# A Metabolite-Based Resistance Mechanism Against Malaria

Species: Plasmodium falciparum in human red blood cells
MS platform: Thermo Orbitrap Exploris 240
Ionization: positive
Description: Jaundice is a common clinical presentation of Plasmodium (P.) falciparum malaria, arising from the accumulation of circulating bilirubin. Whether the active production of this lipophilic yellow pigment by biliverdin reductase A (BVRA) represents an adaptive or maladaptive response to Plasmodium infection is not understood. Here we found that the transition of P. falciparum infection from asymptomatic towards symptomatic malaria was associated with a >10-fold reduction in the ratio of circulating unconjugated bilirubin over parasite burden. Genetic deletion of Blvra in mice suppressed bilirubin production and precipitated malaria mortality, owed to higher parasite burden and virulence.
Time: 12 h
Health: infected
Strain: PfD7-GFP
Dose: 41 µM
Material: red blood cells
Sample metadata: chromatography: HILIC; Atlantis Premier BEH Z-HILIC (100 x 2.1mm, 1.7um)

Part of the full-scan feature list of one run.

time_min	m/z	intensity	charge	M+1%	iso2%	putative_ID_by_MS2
9.62	737.785	1.2e6	1	23	-
9.62	404.151	1.1e6	-	-	-
9.62	172.067	6.5e5	-	-	-
9.63	753.258	3.1e6	1	33	25
9.63	771.221	1.4e6	-	-	-
9.63	772.220	1.3e6	1	71	30
9.65	501.181	1.0e6	-	-	-
9.66	517.156	1.1e6	-	-	-
9.66	239.124	7.3e5	-	-	-
9.66	845.843	7.1e5	2	85	-
9.68	239.112	5.3e6	-	-	-
9.68	239.116	3.1e6	-	-	-
9.68	853.328	9.0e5	1	69	-
9.68	477.222	8.9e5	-	-	-
9.70	239.098	6.6e6	-	-	-
9.70	530.115	2.0e6	-	-	-
9.70	239.093	1.8e6	-	-	-
9.71	768.213	6.8e5	-	-	-
9.71	99.091	5.9e5	-	-	-
9.73	239.106	9.6e8	1	8	4
9.73	477.204	2.1e8	1	17	9	C16H37N4O8S2+
9.73	715.302	3.5e7	1	29	11
9.73	240.105	5.3e6	-	-	-
9.73	240.102	4.7e6	-	-	-
9.73	79.478	1.0e6	-	-	-
9.73	853.830	5.9e5	2	106	-
9.74	834.351	2.4e6	2	80	-
9.74	845.342	1.0e6	-	-	-
9.74	734.277	7.8e5	2	72	-
9.76	239.091	1.1e6	-	-	-
9.76	239.083	6.8e5	-	-	-
9.79	74.096	5.4e6	1	8	-
9.80	74.096	8.3e6	1	5	-
9.80	284.163	6.7e6	1	11	-
9.80	297.159	1.5e6	1	10	-
9.80	111.091	1.0e6	-	-	-	C6H11N2+
9.80	745.271	7.5e5	-	-	-
9.82	277.061	1.8e7	1	7	5
9.82	283.143	6.6e6	1	9	4
9.82	262.091	1.6e6	-	-	-
